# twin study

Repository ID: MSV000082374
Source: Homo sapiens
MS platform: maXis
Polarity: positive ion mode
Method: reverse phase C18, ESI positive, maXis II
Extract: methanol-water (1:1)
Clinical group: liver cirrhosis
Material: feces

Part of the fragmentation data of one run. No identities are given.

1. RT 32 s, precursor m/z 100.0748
92.9497[11],
97.0040[10],
100.0750[100]

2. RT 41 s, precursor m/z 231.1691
81.0688[11],
86.0941[100],
130.0870[8],
158.0359[12],
158.9925[10],
168.0412[8],
169.0881[10],
184.1210[10],
187.1422[14],
195.0188[9],
195.0655[11],
201.0854[10],
205.0314[9],
215.1462[18],
231.1720[55]

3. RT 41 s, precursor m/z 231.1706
86.0938[100],
87.0989[7],
109.1022[8],
116.0043[9],
118.0801[9],
131.0175[9],
133.0371[11],
138.0974[9],
170.0509[9],
179.1332[12],
181.0360[9],
184.0419[10],
184.1207[9],
186.0740[10],
193.0290[11],
216.9910[6],
218.0685[11],
231.1709[54]

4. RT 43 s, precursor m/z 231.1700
85.1018[10],
86.0948[100],
87.0936[7],
95.0854[8],
117.0706[6],
118.0823[5],
137.0938[10],
141.0746[5],
149.0722[8],
173.0062[10],
186.0378[6],
187.0781[9],
197.0632[9],
228.0696[8],
228.9594[11],
231.1671[95]

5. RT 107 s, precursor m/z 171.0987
127.0423[10],
137.0126[14],
139.0118[13],
148.9728[12],
149.9099[8],
162.0452[10],
171.0963[100]

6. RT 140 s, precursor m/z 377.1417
110.0696[8],
111.0453[10],
119.0496[10],
127.0400[8],
130.0624[24],
144.0785[7],
164.1054[5],
166.1200[7],
176.0897[8],
186.1099[11],
188.9941[9],
190.0909[8],
210.0921[9],
211.0582[4],
215.0204[9],
232.1187[7],
258.1599[8],
261.1221[5],
281.0743[9],
290.0200[8],
319.1396[12],
335.1653[5],
341.2042[7],
344.1778[6],
357.1870[7],
357.2289[5],
375.1597[10],
377.1434[100]

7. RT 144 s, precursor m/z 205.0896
93.0679[2],
100.9894[17],
112.9884[5],
119.0006[4],
126.0417[4],
137.0168[6],
139.0459[6],
141.0495[4],
145.0145[6],
161.0605[12],
163.0285[10],
174.9892[3],
181.0364[12],
183.0785[6],
189.0440[12],
190.0424[4],
195.0206[4],
205.0895[100]

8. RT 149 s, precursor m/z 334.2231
81.0680[3],
83.0840[7],
86.0950[3],
97.1030[5],
101.0970[4],
107.0812[4],
125.0942[8],
130.0823[6],
136.0622[3],
136.0827[4],
150.0623[3],
155.0304[3],
165.1011[3],
173.1290[11],
197.1164[6],
198.1269[3],
201.1286[3],
204.1020[3],
211.1233[3],
213.1129[3],
215.1289[100],
216.1300[12],
263.0573[4],
288.2126[3],
305.1877[3],
314.1032[3],
332.2109[7],
334.2207[44]

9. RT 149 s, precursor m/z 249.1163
84.0120[3],
116.9843[2],
119.0018[2],
121.0831[4],
123.0998[2],
124.9903[3],
125.0839[2],
133.0195[3],
144.9935[2],
145.0123[3],
146.0589[3],
149.0126[2],
161.0596[7],
162.0531[3],
163.0587[2],
165.0041[2],
174.0733[5],
176.1184[2],
181.0408[5],
183.0740[6],
189.0451[4],
193.0381[2],
205.0963[4],
207.0527[9],
227.0970[11],
233.0465[3],
233.0686[4],
249.1156[100]

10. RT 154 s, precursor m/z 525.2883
89.0618[5],
91.0630[3],
120.0816[2],
135.0924[5],
137.0554[5],
153.0722[4],
169.1330[4],
175.0551[2],
175.0794[3],
227.1645[2],
254.0202[2],
261.0241[3],
270.0695[3],
275.1297[3],
278.1174[3],
297.1066[3],
297.2048[2],
298.1590[3],
313.0982[3],
327.1315[3],
340.1406[2],
352.1068[2],
369.4232[4],
374.9851[2],
380.2122[3],
504.3115[3],
505.1786[4],
525.2887[100]

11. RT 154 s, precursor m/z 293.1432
89.0617[4],
98.9749[4],
100.9881[5],
102.0554[4],
137.0091[3],
144.0761[4],
151.0275[4],
152.0569[4],
161.0135[5],
161.0651[7],
162.9874[3],
163.0272[10],
163.1123[5],
166.0378[3],
174.0709[5],
181.0350[13],
186.0408[5],
189.0409[4],
207.0532[13],
225.1571[4],
227.0847[4],
233.0678[10],
249.1106[4],
251.0816[21],
252.0863[3],
271.1247[4],
277.1136[4],
293.1422[100]

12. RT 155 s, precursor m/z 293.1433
87.0390[6],
89.0605[25],
120.0485[12],
124.1041[8],
125.0225[11],
133.0843[11],
145.0138[8],
163.0124[8],
163.0238[9],
164.0689[9],
166.0843[12],
174.0678[18],
177.1019[11],
183.0708[11],
189.0390[8],
207.0498[10],
221.0579[7],
227.1060[6],
230.0086[6],
233.0631[4],
235.0883[10],
246.1163[6],
249.1193[8],
291.1605[6],
293.1457[100]

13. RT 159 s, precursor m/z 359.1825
84.9497[12],
86.0935[32],
89.0557[35],
95.0842[13],
124.0798[51],
133.0661[13],
133.0846[16],
138.9795[12],
153.0662[13],
155.1220[14],
164.0743[11],
177.1122[28],
202.1019[14],
202.1415[20],
203.0706[19],
225.0647[12],
239.1515[12],
243.1513[18],
245.1899[23],
247.0479[12],
247.0913[10],
277.0867[12],
291.0748[16],
291.1304[14],
303.1095[14],
337.2097[15],
341.1003[15],
359.1827[100]

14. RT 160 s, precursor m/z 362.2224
80.0524[20],
81.0581[7],
87.0472[11],
89.0586[100],
102.0672[70],
111.0708[7],
124.0779[23],
126.0918[8],
133.0845[55],
146.0967[11],
155.0967[47],
164.1029[11],
168.0933[6],
177.1129[26],
188.1001[17],
190.1125[8],
215.0194[6],
241.1314[8],
266.1260[7],
284.1744[7],
299.1427[13],
300.0202[8],
341.1524[8],
347.8340[7],
348.3724[7],
351.2078[8],
360.1042[10],
360.1819[27]

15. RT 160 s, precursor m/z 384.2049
89.0572[15],
93.0458[8],
126.0218[6],
133.0916[7],
149.0515[6],
149.0963[7],
150.0754[6],
163.0779[6],
165.0611[6],
166.0876[7],
183.9993[9],
226.1077[8],
237.1019[6],
251.0685[7],
261.1536[7],
265.0249[8],
265.1539[7],
301.1286[7],
301.1543[8],
309.1551[7],
319.1471[6],
337.0916[8],
351.1705[7],
357.2358[6],
368.1429[6],
381.7004[27],
382.1970[20],
384.2073[100]

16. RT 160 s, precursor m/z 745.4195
119.0683[4],
126.0365[3],
127.0740[3],
144.0590[4],
154.0450[3],
178.1146[3],
189.1047[5],
216.0804[4],
229.1170[4],
244.1504[3],
248.0646[6],
292.1602[3],
329.9646[3],
340.0685[3],
349.8620[3],
377.1207[3],
461.0710[3],
485.0705[3],
486.1897[4],
513.6943[3],
605.2499[4],
638.1521[3],
654.2803[4],
682.3822[3],
701.5239[4],
741.4719[4],
743.2618[3],
745.4222[100]

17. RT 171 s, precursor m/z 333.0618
112.9106[4],
124.0753[7],
133.0625[12],
136.0764[7],
142.0755[10],
143.0673[8],
149.0583[13],
152.9985[8],
164.1342[11],
183.1106[9],
200.0524[5],
201.1265[10],
218.0505[8],
223.0970[8],
244.1112[8],
253.0986[6],
263.0961[14],
269.1800[4],
276.0585[7],
312.0921[5],
314.0817[7],
328.1011[9],
333.0652[100]

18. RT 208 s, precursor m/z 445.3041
85.0270[7],
97.0984[9],
99.9854[6],
147.1115[5],
153.0981[7],
172.1130[5],
194.9974[6],
199.1618[5],
237.1822[6],
243.1806[6],
251.1302[7],
251.1840[5],
257.1871[7],
263.1816[5],
279.1114[5],
289.1456[5],
293.2159[7],
310.1221[9],
314.1594[6],
315.2130[7],
317.2271[5],
335.2752[4],
343.8975[6],
358.2498[7],
378.1722[6],
383.2940[8],
412.0743[7],
445.3089[100]

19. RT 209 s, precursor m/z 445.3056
121.0583[6],
129.0707[5],
155.0849[5],
161.0952[10],
166.0372[4],
226.1248[7],
258.1764[8],
260.1386[6],
300.2164[5],
319.0136[5],
322.6781[3],
344.8004[5],
365.2757[9],
378.9709[3],
396.2792[5],
402.3051[4],
405.2345[4],
410.2504[4],
411.2628[5],
425.3359[3],
445.3000[100]

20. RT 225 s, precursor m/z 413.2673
105.0708[8],
125.0194[6],
139.1095[6],
145.1022[8],
158.0846[5],
166.1066[7],
173.1287[9],
198.1350[4],
202.1686[6],
216.1865[4],
240.2298[6],
268.2159[5],
271.2271[10],
283.0194[6],
303.2298[5],
323.1833[6],
349.1573[7],
355.2686[7],
357.3000[6],
407.3286[5],
413.2701[100]

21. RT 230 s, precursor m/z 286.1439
86.0963[40],
112.0708[26],
113.9495[12],
115.0523[91],
117.0683[8],
125.0569[18],
126.0449[13],
131.0488[57],
133.9545[8],
135.0222[8],
135.0436[36],
136.0523[11],
138.9805[16],
143.0295[12],
143.0463[9],
151.1087[8],
161.0620[14],
171.0421[21],
173.0596[14],
173.0747[16],
173.1347[13],
175.1469[8],
201.0531[100],
202.0583[19],
245.1451[10],
250.1420[10],
286.1454[88]

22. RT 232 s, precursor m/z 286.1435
112.0726[6],
115.0497[38],
116.0570[7],
127.0527[6],
135.0508[14],
136.0750[6],
143.0486[25],
144.0559[11],
158.9666[8],
166.0675[12],
171.0429[34],
172.0482[7],
173.0443[11],
173.0647[8],
174.0598[4],
195.0308[7],
201.0553[100],
202.0556[5],
255.1366[6],
286.1454[86]

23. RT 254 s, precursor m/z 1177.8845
161.1331[3],
175.1487[2],
195.1376[3],
215.1791[3],
221.1540[3],
243.2104[2],
247.1709[4],
261.1839[2],
275.1996[3],
321.2565[2],
339.2694[6],
357.2790[100],
358.2823[21],
359.2862[3],
375.2909[9],
376.2947[2],
767.5836[3],
785.5930[38],
786.5970[16],
787.5999[4]

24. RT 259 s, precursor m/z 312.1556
81.0283[9],
85.1042[15],
86.0966[22],
103.0502[7],
105.0294[7],
112.0734[59],
119.0789[9],
140.1053[9],
141.0664[15],
149.1277[7],
159.0347[7],
164.1036[9],
169.0637[52],
170.0654[19],
185.0602[10],
197.0567[12],
198.0642[14],
199.0738[23],
200.0785[9],
215.0673[7],
227.0690[100],
228.0713[15],
229.0847[12],
233.9965[9],
269.2350[9],
270.7023[12],
293.2028[18],
312.1573[68]

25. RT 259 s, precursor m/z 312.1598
83.0836[11],
103.0522[23],
111.1331[10],
112.0752[100],
113.9646[22],
141.0676[67],
144.9751[12],
157.9675[13],
159.0431[14],
161.0567[17],
162.0645[21],
169.0634[49],
170.0805[10],
195.1379[12],
197.0559[20],
199.0751[29],
209.0789[12],
223.0614[10],
227.0686[96],
228.0801[34],
254.1553[13],
261.1306[10],
263.1600[11],
266.2599[12],
269.1040[10],
281.8877[11],
293.2209[25],
312.1604[75]

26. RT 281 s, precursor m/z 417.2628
164.9848[13],
174.9869[7],
252.0915[6],
264.2561[4],
294.8882[9],
301.0804[7],
301.8560[7],
315.2265[15],
316.2021[7],
323.1682[8],
335.1297[10],
337.1622[5],
338.1682[7],
339.2245[7],
357.2727[9],
417.2603[100]

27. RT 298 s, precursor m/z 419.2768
116.0667[8],
135.1156[6],
179.1485[8],
209.9517[7],
222.0005[5],
287.1990[6],
291.1859[10],
301.2333[7],
318.2120[8],
318.2433[6],
368.9385[5],
417.2606[10],
419.2774[100]

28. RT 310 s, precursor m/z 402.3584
283.2643[96],
284.2678[11],
402.3598[100]

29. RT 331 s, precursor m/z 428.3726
81.0722[4],
85.0261[4],
93.0711[3],
99.0504[3],
101.0605[4],
109.0994[4],
121.9814[3],
123.0748[3],
131.9542[4],
135.1165[3],
145.1168[5],
205.2091[5],
247.0258[4],
257.1083[3],
289.1580[4],
307.3816[7],
309.1882[5],
309.2422[5],
309.2800[100],
310.2241[3],
310.2823[16],
311.2647[3],
321.2021[5],
336.1858[3],
357.2384[4],
381.3444[4],
426.0195[4],
428.3760[75]

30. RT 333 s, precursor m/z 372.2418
81.0310[18],
81.0676[24],
95.0875[27],
109.0996[37],
119.0051[17],
124.0812[19],
131.0034[25],
149.0088[26],
160.1119[20],
167.0220[29],
170.0981[16],
173.0880[17],
175.1458[22],
196.1116[100],
199.0539[23],
219.1725[20],
233.2239[19],
244.2065[13],
261.1749[25],
261.2207[25],
317.1889[36],
329.2013[20],
335.1918[53],
335.2610[26],
336.1972[15],
337.2004[22],
337.3463[18],
372.2432[82]

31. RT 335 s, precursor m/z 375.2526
109.0987[10],
145.0974[7],
159.1192[11],
167.0246[9],
173.1336[8],
196.1094[7],
214.1653[6],
215.1810[6],
226.0059[9],
228.1440[7],
229.1967[6],
237.1648[6],
247.1714[8],
274.1162[7],
275.2007[6],
295.2095[7],
309.2572[21],
310.2594[6],
319.1829[10],
319.2436[7],
329.3442[7],
335.2014[6],
337.2520[9],
338.2817[7],
353.2532[7],
355.2684[6],
356.2631[12],
375.2536[100]

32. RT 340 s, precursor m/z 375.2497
95.0815[4],
124.0798[6],
130.0562[4],
130.9986[5],
156.0928[7],
166.9981[3],
168.9977[5],
169.0699[5],
199.1388[5],
215.0118[5],
261.0400[5],
279.2643[4],
305.1276[6],
316.2170[6],
319.1147[5],
328.9695[4],
330.2798[14],
331.3022[4],
333.1724[5],
354.2747[4],
373.2481[15],
375.2519[100]

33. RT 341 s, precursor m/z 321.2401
79.0527[4],
80.0571[5],
81.0745[7],
95.0837[11],
97.0659[5],
113.0591[6],
121.1012[8],
129.0695[5],
144.0893[4],
148.0469[9],
185.0709[5],
189.1676[6],
203.1410[4],
212.1719[7],
246.2092[7],
261.2595[6],
283.2271[4],
287.2942[4],
301.2536[5],
321.2419[100]

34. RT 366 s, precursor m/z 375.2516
166.0897[8],
177.1168[9],
188.0431[9],
203.0255[10],
211.1307[7],
217.0233[5],
237.2081[11],
301.2561[11],
313.2475[4],
327.1376[6],
330.2722[6],
332.1557[7],
333.1559[8],
335.1945[7],
355.2646[11],
359.3031[6],
375.2475[100]

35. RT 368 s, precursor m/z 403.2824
83.0061[5],
93.0675[3],
125.0183[3],
239.2302[2],
312.3045[5],
326.7997[3],
335.1870[3],
341.0168[2],
342.2825[4],
343.2631[5],
401.2695[23],
403.2831[100]

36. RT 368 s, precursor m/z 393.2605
121.0273[8],
132.0928[10],
144.9567[5],
162.9657[6],
171.0636[5],
193.0994[6],
212.9095[6],
213.0820[6],
243.2105[6],
260.1573[7],
261.0274[9],
304.2232[4],
328.1410[5],
332.1472[12],
333.2420[18],
350.2391[5],
352.3016[6],
374.1540[6],
386.3020[5],
393.2596[100]

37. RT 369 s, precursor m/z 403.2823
91.0449[4],
107.0851[6],
181.0844[7],
209.0779[8],
241.1203[6],
279.0851[3],
283.2663[6],
284.2612[8],
317.1916[5],
337.2086[3],
343.2501[4],
389.1244[5],
401.1832[6],
401.2673[100],
403.2807[54]

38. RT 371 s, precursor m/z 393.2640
107.0878[14],
113.0858[8],
127.0527[12],
128.9827[7],
130.9970[8],
132.0934[11],
132.9983[16],
157.0134[9],
157.1005[11],
167.0651[11],
221.0847[12],
303.1810[10],
332.1559[7],
333.1445[8],
333.2318[9],
334.1579[9],
336.1951[7],
349.2419[6],
393.2658[100]

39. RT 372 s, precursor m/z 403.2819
123.0408[8],
125.0812[5],
155.0166[9],
159.1232[12],
194.0639[6],
209.0877[7],
262.9165[5],
272.2538[8],
311.3000[8],
327.1448[6],
358.3605[6],
375.1381[5],
401.1882[5],
401.2199[7],
401.2708[43],
403.2838[100]

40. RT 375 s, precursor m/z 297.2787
83.0366[9],
85.1013[12],
87.0401[24],
97.0629[9],
107.0832[12],
109.0976[11],
110.0458[11],
143.0836[7],
149.1364[11],
181.1642[11],
221.2249[5],
238.1084[13],
246.1465[19],
259.2195[9],
279.2635[8],
295.1501[9],
297.2798[100]

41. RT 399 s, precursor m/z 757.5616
377.2668[72],
378.2698[15],
379.2697[3],
403.2833[100],
404.2856[22],
405.2872[3]

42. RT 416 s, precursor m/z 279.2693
81.0701[5],
83.0863[5],
93.0680[13],
97.0995[3],
109.1128[7],
121.1019[9],
135.1182[10],
137.0927[4],
257.8687[5],
263.2365[2],
279.2690[100]

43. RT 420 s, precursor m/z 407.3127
81.0175[8],
93.0703[9],
94.0224[8],
113.0202[11],
123.0774[6],
133.1139[8],
146.0558[7],
152.0684[7],
169.1066[5],
206.1075[4],
209.1357[8],
222.1489[5],
223.0938[5],
250.1824[23],
266.7949[6],
283.2678[5],
300.0428[6],
322.1789[9],
339.1951[9],
341.0127[4],
361.2020[8],
365.3196[4],
393.1557[6],
401.3029[7],
404.2250[5],
404.8333[4],
405.2939[12],
407.3130[100]

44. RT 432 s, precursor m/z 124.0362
82.0651[100],
106.0136[77]

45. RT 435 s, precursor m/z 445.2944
107.0803[14],
197.0769[7],
213.0745[11],
216.1853[8],
274.9607[8],
292.2276[7],
376.0902[5],
385.2682[19],
385.2989[11],
404.0717[8],
443.2252[10],
445.2978[100]

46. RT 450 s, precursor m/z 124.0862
84.0514[6],
124.0876[100]

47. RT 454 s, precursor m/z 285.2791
89.0578[3],
97.0993[5],
103.0728[5],
111.1150[5],
116.9722[4],
117.0871[7],
135.0989[4],
148.9575[5],
150.1390[4],
162.0721[6],
173.0106[3],
176.9839[6],
196.1660[4],
214.1676[4],
215.2205[6],
219.2016[10],
220.0980[4],
220.8650[4],
228.2294[3],
243.2351[4],
245.0493[4],
245.2922[3],
247.2328[4],
265.2525[7],
266.2475[4],
279.9341[7],
282.2725[5],
285.2816[100]

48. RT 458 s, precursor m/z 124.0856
87.0043[8],
87.9979[10],
124.0866[100]

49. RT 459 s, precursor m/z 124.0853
81.0537[6],
83.0591[6],
84.0551[8],
97.0080[5],
98.0076[6],
124.0862[100]

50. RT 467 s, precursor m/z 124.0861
113.0410[6],
124.0866[100]

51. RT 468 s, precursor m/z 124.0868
83.0597[13],
124.0860[100]
